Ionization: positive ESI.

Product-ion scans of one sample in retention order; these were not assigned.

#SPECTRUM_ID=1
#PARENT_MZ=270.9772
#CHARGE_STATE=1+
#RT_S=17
peak_mz	RelativeIntensity
80.948	10
82.945	4
96.922	13
104.992	22
116.992	5
135.003	100
165.013	5
203.052	5
//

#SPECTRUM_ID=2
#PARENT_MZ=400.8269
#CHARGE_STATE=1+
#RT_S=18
peak_mz	RelativeIntensity
80.948	72
82.945	12
90.977	9
96.922	35
98.919	24
104.107	8
104.992	13
112.896	5
135.003	22
149.018	13
162.014	5
162.050	73
163.054	5
164.029	18
164.919	15
169.986	100
191.040	6
196.866	5
206.893	10
207.024	6
216.923	13
220.009	7
221.020	8
225.034	5
226.045	19
280.091	10
285.903	6
342.066	13
//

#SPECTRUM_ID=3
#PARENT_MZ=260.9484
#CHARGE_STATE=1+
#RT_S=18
peak_mz	RelativeIntensity
80.948	76
82.945	19
87.977	4
135.003	100
203.015	13
//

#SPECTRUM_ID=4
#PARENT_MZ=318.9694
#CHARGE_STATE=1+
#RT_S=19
peak_mz	RelativeIntensity
80.948	91
82.945	8
87.977	5
135.003	12
138.906	22
154.969	12
191.040	5
194.022	7
203.015	16
203.052	100
212.972	12
261.094	4
280.961	6
//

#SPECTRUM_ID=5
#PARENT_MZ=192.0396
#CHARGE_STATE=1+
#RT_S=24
peak_mz	RelativeIntensity
62.982	17
103.013	8
132.987	100
133.991	9
151.018	6
168.946	4
173.018	16
//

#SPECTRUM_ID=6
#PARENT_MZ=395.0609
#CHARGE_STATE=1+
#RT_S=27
peak_mz	RelativeIntensity
80.948	7
149.018	38
164.920	8
176.066	8
202.050	5
218.077	100
246.042	7
264.997	4
309.022	17
//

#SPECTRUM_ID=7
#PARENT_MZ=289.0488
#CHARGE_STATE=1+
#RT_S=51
peak_mz	RelativeIntensity
56.965	6
84.960	6
90.977	4
174.023	4
192.033	12
215.049	7
217.065	16
235.076	11
237.909	4
243.045	6
261.054	100
262.059	5
279.065	37
//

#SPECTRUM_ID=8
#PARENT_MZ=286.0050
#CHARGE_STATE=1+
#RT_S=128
peak_mz	RelativeIntensity
64.967	5
91.986	5
129.148	5
181.018	41
184.004	6
199.027	100
217.040	6
221.177	6
262.989	69
281.000	59
282.259	5
//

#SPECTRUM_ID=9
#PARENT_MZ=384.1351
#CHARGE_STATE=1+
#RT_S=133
peak_mz	RelativeIntensity
191.049	15
192.057	36
212.105	9
281.071	8
297.066	100
298.069	7
310.098	8
384.135	7
//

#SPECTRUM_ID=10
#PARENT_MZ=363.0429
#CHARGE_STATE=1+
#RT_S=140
peak_mz	RelativeIntensity
84.960	6
180.044	8
198.055	5
208.039	26
226.050	14
317.035	9
335.048	33
353.059	100
354.061	7
363.043	60
//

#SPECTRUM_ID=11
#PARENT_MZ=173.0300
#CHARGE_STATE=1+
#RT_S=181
peak_mz	RelativeIntensity
99.003	10
122.019	55
125.961	4
130.966	6
132.004	17
148.977	18
149.941	6
150.014	100
//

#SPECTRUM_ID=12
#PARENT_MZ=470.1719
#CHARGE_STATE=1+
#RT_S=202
peak_mz	RelativeIntensity
86.096	4
134.999	5
191.049	33
192.057	22
298.140	9
367.108	14
383.104	100
384.107	11
396.134	13
470.171	6
//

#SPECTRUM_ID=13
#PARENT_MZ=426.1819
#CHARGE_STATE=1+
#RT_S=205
peak_mz	RelativeIntensity
171.101	9
191.048	13
192.057	41
232.928	6
254.150	5
323.119	10
339.114	100
340.116	11
352.147	17
367.170	5
426.181	13
//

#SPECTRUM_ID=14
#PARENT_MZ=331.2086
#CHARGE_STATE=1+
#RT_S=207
peak_mz	RelativeIntensity
105.033	1
136.131	1
149.060	11
331.209	100
//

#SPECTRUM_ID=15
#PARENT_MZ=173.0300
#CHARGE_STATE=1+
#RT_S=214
peak_mz	RelativeIntensity
99.003	10
122.019	56
130.039	4
130.966	5
132.004	17
148.977	13
149.940	5
150.014	100
//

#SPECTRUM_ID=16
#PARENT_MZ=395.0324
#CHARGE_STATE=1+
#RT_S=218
peak_mz	RelativeIntensity
349.026	6
367.038	66
370.026	11
385.049	100
386.054	8
//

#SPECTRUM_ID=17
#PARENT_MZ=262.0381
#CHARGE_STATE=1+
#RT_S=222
peak_mz	RelativeIntensity
56.965	6
84.960	5
90.977	8
119.049	14
193.016	6
211.028	100
212.030	5
217.046	7
229.038	46
240.061	24
//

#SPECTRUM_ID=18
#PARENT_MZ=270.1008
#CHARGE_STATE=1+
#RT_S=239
peak_mz	RelativeIntensity
100.974	4
135.002	15
186.898	4
203.095	27
229.075	43
247.085	100
265.097	5
//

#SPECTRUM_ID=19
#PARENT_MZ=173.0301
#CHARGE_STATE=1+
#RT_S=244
peak_mz	RelativeIntensity
99.003	10
122.019	61
132.004	17
148.977	10
150.014	100
//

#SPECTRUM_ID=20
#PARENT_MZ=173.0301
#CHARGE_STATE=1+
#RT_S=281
peak_mz	RelativeIntensity
99.003	10
122.019	60
130.039	7
132.004	18
148.977	10
150.014	100
//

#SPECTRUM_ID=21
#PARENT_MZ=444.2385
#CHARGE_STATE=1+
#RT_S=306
peak_mz	RelativeIntensity
58.066	100
59.061	20
105.070	12
//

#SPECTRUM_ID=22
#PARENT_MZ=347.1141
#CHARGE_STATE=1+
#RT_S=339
peak_mz	RelativeIntensity
80.948	11
90.977	5
124.952	100
142.963	73
287.093	63
305.102	13
347.115	5
//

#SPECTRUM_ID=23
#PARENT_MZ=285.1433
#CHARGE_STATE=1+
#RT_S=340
peak_mz	RelativeIntensity
62.982	100
104.993	15
119.049	4
285.143	90
//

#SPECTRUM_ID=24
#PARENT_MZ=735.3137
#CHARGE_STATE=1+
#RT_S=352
peak_mz	RelativeIntensity
184.073	16
379.152	100
380.154	10
//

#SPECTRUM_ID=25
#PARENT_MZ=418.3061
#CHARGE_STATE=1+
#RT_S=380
peak_mz	RelativeIntensity
90.055	26
132.077	100
418.306	21
//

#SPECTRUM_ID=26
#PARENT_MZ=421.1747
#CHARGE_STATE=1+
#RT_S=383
peak_mz	RelativeIntensity
77.999	2
80.948	3
86.097	10
90.977	2
91.096	2
184.073	3
339.221	12
362.263	3
421.176	100
//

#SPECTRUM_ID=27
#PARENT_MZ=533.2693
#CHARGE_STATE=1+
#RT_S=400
peak_mz	RelativeIntensity
104.107	5
104.992	100
116.992	11
135.003	8
325.211	6
367.222	23
465.282	18
//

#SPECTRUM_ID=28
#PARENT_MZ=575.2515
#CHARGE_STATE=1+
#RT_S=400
peak_mz	RelativeIntensity
84.960	6
95.086	4
367.193	57
368.198	11
381.210	66
382.211	6
393.211	16
409.205	100
410.211	7
//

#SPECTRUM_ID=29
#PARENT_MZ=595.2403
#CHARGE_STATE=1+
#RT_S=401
peak_mz	RelativeIntensity
166.963	100
184.073	42
184.973	25
387.183	25
413.197	7
429.192	54
430.197	5
//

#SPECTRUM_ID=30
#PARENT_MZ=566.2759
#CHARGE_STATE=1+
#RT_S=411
peak_mz	RelativeIntensity
90.976	5
154.942	9
172.952	30
190.963	4
197.984	11
210.968	19
226.952	9
228.979	20
421.203	8
459.215	15
477.229	100
478.232	13
495.239	12
520.271	48
//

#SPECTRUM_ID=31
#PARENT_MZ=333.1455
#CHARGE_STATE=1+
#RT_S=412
peak_mz	RelativeIntensity
119.049	62
135.003	9
149.060	36
175.112	84
176.115	5
227.200	4
333.146	100
//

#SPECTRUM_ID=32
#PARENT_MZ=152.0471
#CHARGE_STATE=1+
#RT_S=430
peak_mz	RelativeIntensity
58.066	17
59.073	27
78.999	7
87.004	20
88.004	78
88.023	18
89.002	8
97.009	68
98.007	9
100.014	15
100.024	5
111.020	22
113.964	6
115.964	21
128.019	10
129.020	4
133.974	14
138.980	8
152.047	100
//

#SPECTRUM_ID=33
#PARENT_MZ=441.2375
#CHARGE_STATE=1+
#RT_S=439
peak_mz	RelativeIntensity
53.957	3
86.096	7
90.977	40
119.049	4
134.993	4
158.965	16
160.994	4
165.049	4
176.993	29
236.905	4
291.786	4
343.195	8
375.192	4
375.711	5
383.016	4
441.238	100
//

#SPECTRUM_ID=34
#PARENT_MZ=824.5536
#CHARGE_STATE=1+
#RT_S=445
peak_mz	RelativeIntensity
86.096	37
146.982	16
162.955	16
184.073	100
185.077	7
//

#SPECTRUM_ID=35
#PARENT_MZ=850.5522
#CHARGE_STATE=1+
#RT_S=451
peak_mz	RelativeIntensity
71.086	4
86.096	51
95.085	4
146.982	100
184.073	55
577.521	4
599.499	13
723.491	10
//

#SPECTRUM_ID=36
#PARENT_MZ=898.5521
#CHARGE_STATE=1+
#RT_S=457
peak_mz	RelativeIntensity
86.096	67
146.982	100
176.095	7
184.073	34
222.869	8
252.740	7
525.999	8
647.496	13
//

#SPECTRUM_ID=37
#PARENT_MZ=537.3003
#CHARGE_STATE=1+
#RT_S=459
peak_mz	RelativeIntensity
104.992	100
116.992	11
135.003	9
371.255	7
469.314	16
//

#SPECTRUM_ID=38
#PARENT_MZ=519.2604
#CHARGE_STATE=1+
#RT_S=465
peak_mz	RelativeIntensity
104.107	17
113.093	3
184.073	5
246.047	3
251.047	6
307.110	6
363.172	12
364.176	5
373.211	4
470.685	3
475.304	4
519.261	100
//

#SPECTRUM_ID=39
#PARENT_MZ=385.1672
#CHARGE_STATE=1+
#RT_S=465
peak_mz	RelativeIntensity
131.000	16
140.984	38
143.000	20
155.000	29
157.016	14
167.000	30
169.016	32
170.995	17
174.990	44
177.021	18
183.032	19
185.011	18
186.990	29
189.006	100
191.000	15
191.037	16
197.011	14
201.005	12
203.021	13
205.016	18
207.032	16
209.011	24
211.026	32
213.006	13
215.021	17
223.026	13
237.042	16
385.168	13
//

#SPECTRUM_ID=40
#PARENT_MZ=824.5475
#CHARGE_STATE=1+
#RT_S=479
peak_mz	RelativeIntensity
86.096	37
146.981	20
162.956	20
184.073	100
185.077	7
//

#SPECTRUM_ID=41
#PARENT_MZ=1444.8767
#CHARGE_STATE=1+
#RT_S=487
peak_mz	RelativeIntensity
86.097	58
104.107	4
146.982	87
184.073	100
625.516	6
//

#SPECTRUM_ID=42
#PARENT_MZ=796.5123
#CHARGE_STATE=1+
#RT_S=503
peak_mz	RelativeIntensity
86.096	34
125.000	4
146.982	33
162.956	11
184.073	100
185.077	6
//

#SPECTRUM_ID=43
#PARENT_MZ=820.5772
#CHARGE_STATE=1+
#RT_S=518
peak_mz	RelativeIntensity
86.096	20
125.000	5
146.982	14
184.073	100
//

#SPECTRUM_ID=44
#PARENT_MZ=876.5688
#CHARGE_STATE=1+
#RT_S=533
peak_mz	RelativeIntensity
86.097	51
146.982	100
184.073	40
268.790	6
808.583	10
//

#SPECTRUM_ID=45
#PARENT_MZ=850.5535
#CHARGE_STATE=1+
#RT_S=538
peak_mz	RelativeIntensity
86.096	42
146.982	100
184.074	29
599.500	12
723.491	10
782.565	13
//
